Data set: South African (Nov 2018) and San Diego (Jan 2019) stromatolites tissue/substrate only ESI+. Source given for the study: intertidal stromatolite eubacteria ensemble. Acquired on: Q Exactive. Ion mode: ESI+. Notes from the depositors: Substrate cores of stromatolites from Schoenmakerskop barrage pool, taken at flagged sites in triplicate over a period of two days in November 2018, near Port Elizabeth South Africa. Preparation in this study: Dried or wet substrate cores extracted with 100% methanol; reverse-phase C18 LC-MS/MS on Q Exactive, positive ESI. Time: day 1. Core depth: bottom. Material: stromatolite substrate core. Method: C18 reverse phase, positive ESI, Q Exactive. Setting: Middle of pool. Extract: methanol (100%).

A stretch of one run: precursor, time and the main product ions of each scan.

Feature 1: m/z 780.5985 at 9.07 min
high (> 50 %) | 762.5873 236.1492
mid (10–50 %) | 524.3578 474.3784 506.3473 144.1019
low (≤ 10 %) | 456.3682 289.2153

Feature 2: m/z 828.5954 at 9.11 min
high (> 50 %) | 741.5268
mid (10–50 %) | 347.2192 828.5922
low (≤ 10 %) | 459.2710 725.5291 587.4280 113.0595 769.5230

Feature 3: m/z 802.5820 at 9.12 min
high (> 50 %) | 715.5102
mid (10–50 %) | 347.2200 802.5886 140.0680
low (≤ 10 %) | 681.5358 184.0730 561.4142 743.5054 236.9378 666.3594

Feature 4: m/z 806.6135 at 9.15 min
high (> 50 %) | 788.6027 236.1491
mid (10–50 %) | 500.3942 524.3572 144.1018 482.3832 506.3492
low (≤ 10 %) | 806.6138 162.1124 289.2158

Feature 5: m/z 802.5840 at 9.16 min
high (> 50 %) | 715.5107
mid (10–50 %) | 802.5866 347.2186 681.5402 184.0734 140.0680
low (≤ 10 %) | 329.2093 113.0598 699.5165

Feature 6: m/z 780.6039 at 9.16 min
high (> 50 %) | 762.5878 236.1494
mid (10–50 %) | 524.3589 252.1443 516.3926 506.3476 144.1019
low (≤ 10 %) | 474.3769 118.0863 456.3677 289.2175 184.0729 498.3798

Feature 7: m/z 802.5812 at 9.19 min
high (> 50 %) | 715.5113
mid (10–50 %) | 802.5798 329.2086 347.2191
low (≤ 10 %) | 699.5154 743.5046 113.0599 697.5053 681.5369

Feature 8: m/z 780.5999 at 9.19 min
high (> 50 %) | 762.5870 236.1492
mid (10–50 %) | 524.3579 506.3472
low (≤ 10 %) | 252.1440 474.3782 144.1017 456.3688 516.3925

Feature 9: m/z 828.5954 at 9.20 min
high (> 50 %) | 741.5270
mid (10–50 %) | 347.2195 828.5976
low (≤ 10 %) | 587.4275 459.2735 769.5209 725.5298

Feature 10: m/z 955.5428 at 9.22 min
high (> 50 %) | 555.1866 627.2086 513.1763
mid (10–50 %) | 523.1580 572.1903 645.2193
low (≤ 10 %) | 677.2452 551.1904 595.1794 484.1426

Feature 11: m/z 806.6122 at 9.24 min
high (> 50 %) | 788.6030 236.1490
mid (10–50 %) | 500.3943 482.3842 144.1018 524.3555
low (≤ 10 %) | 506.3453 162.1123 289.2155

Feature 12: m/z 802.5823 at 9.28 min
high (> 50 %) | 715.5107
mid (10–50 %) | 802.5880 681.5397
low (≤ 10 %) | 329.2086 140.0684 417.2992 699.5101 459.2742 743.5092 347.2196 391.2823 528.7673 211.9732 221.7671 113.0595

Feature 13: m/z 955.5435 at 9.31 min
high (> 50 %) | 555.1873 627.2089 513.1760 572.1902 645.2189
mid (10–50 %) | 523.1556 677.2510 609.1954
low (≤ 10 %) | 551.1901 623.3050 573.2020 214.1609 507.5994 245.0286

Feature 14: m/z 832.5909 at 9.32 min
high (> 50 %) | 711.5150
mid (10–50 %) | 729.5298 832.5955 693.5045 140.0682 715.5109 745.5237 343.2250
low (≤ 10 %) | 727.5177 312.0290 473.2797 150.9738

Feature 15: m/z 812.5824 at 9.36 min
high (> 50 %) | 812.5861 636.5548
mid (10–50 %) | 313.2742 551.5026
low (≤ 10 %) | 539.3015 289.1231 210.0152 96.9978 123.1156

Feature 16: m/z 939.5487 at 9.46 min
high (> 50 %) | 556.1950 629.2247
mid (10–50 %) | 497.1827
low (≤ 10 %) | 569.1987 661.2584

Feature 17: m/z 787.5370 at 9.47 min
high (> 50 %) | 787.5393
mid (10–50 %) | 525.3159 700.5552
low (≤ 10 %) | 467.3094 184.0724 507.3076 269.0721 136.8604 131.1733

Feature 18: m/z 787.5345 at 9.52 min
high (> 50 %) | 787.5392
mid (10–50 %) | 700.5533 525.3140
low (≤ 10 %) | 177.1208 142.8587

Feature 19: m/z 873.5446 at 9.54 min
high (> 50 %) | 595.2421 535.2341
mid (10–50 %) | 563.2122 519.2246 594.2650
low (≤ 10 %) | 749.5462 692.5703 100.9296 127.1231 91.8688 82.0198

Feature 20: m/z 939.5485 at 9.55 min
high (> 50 %) | 556.1950 629.2249
mid (10–50 %) | 497.1813
low (≤ 10 %) | 569.2011

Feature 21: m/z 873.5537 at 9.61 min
high (> 50 %) | 535.2328 595.2474
mid (10–50 %) | 873.5593 594.2467 563.2141
low (≤ 10 %) | 593.2758 581.8386 519.2285 107.0072 200.8556 78.8912 128.1573

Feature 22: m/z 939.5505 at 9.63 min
high (> 50 %) | 556.1948 629.2245
mid (10–50 %) | 497.1822
low (≤ 10 %) | 569.2002 661.2516 524.1731

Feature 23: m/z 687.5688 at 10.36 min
high (> 50 %) | 115.0866
mid (10–50 %) | 365.3177 687.5726 383.3279
low (≤ 10 %) | 347.3057 366.2976 251.2377 116.0709 141.0663 91.8689 95.0855

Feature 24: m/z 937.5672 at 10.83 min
high (> 50 %) | 617.2593
mid (10–50 %) | 529.2415 585.2343 895.5551
low (≤ 10 %) | 557.2380 589.2682 297.1604 544.2272 609.2355 282.1368 501.2505 744.8547 669.2859 423.7505 543.2263

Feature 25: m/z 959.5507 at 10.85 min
high (> 50 %) | 545.2158 649.2276
mid (10–50 %) | 959.5471 681.2535 605.2350 599.2457 563.2273 523.2344
low (≤ 10 %) | 567.2228 527.2041 530.1927 589.2025 791.5150 521.2201 517.2194 502.1958 544.2055

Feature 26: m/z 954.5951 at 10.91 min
high (> 50 %) | 617.2603
mid (10–50 %) | 895.5575 557.2371
low (≤ 10 %) | 529.2414 544.2311 585.2334 589.2692

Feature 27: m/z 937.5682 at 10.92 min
high (> 50 %) | 617.2601
mid (10–50 %) | 529.2444 895.5594 557.2392
low (≤ 10 %) | 585.2346 544.2296 589.2622 297.1593

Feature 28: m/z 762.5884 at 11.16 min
high (> 50 %) | 104.1070 762.5875
mid (10–50 %) | 132.1019
low (≤ 10 %) | 460.4012 578.1534 197.0667 209.9819 106.0737 240.7388 118.8722 226.1203 122.0535 81.9416

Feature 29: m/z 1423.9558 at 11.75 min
high (> 50 %) | 537.2263 909.5501 631.2517
mid (10–50 %) | 581.2136 555.2354 587.2637 613.2398 511.2437
low (≤ 10 %) | 335.9567 505.5166 267.0854 145.0618

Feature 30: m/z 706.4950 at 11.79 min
high (> 50 %) | 495.2656 439.2031 607.3912 551.3282
mid (10–50 %) | 383.1405 663.4527 327.0781

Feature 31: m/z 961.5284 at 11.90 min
high (> 50 %) | 595.2169 682.2238
mid (10–50 %) | 579.2198 547.1964 525.2123
low (≤ 10 %) | 595.3072 805.6343 179.0601 135.0385 104.9676

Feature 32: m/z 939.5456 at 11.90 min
high (> 50 %) | 574.2414
mid (10–50 %) | 661.2469 542.2097 469.1871 573.2336 524.1996 541.2069 501.2131 629.2270 523.2001
low (≤ 10 %) | 660.2421 601.2302 633.2542 602.2299 525.2138

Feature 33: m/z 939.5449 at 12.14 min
high (> 50 %) | 602.2319 601.2293
mid (10–50 %) | 629.2271 526.2155 525.2130 556.1894 514.1757 555.1877
low (≤ 10 %) | 574.2424 513.1771 543.2234 661.2498 880.5298 528.1992

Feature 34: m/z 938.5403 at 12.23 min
high (> 50 %) | 601.2293
mid (10–50 %) | 525.2132 555.1871 513.1769
low (≤ 10 %) | 660.2418 628.2152 469.1884

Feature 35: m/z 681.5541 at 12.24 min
high (> 50 %) | 681.5526
mid (10–50 %) | 399.2969 459.3875
low (≤ 10 %) | 458.3853 444.3653 437.9907 195.7785 493.2159 401.2169 189.9536 126.0313 169.1064

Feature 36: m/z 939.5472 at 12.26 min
high (> 50 %) | 602.2322 601.2288 629.2272
mid (10–50 %) | 526.2172 556.1904 525.2151 574.2423 514.1785 513.1758 543.2242 661.2543
low (≤ 10 %) | 555.1881 470.1882 553.2197 939.5554 570.2262 508.8110 469.1826

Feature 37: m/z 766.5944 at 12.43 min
high (> 50 %) | 679.5259
mid (10–50 %) | 766.5932 692.5581

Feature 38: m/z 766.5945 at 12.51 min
high (> 50 %) | 679.5262
mid (10–50 %) | 766.5939 692.5580
low (≤ 10 %) | 679.4080

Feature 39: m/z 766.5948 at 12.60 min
high (> 50 %) | 679.5275
mid (10–50 %) | 766.5961 692.5565

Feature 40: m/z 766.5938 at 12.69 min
high (> 50 %) | 679.5269
mid (10–50 %) | 766.5928 692.5619
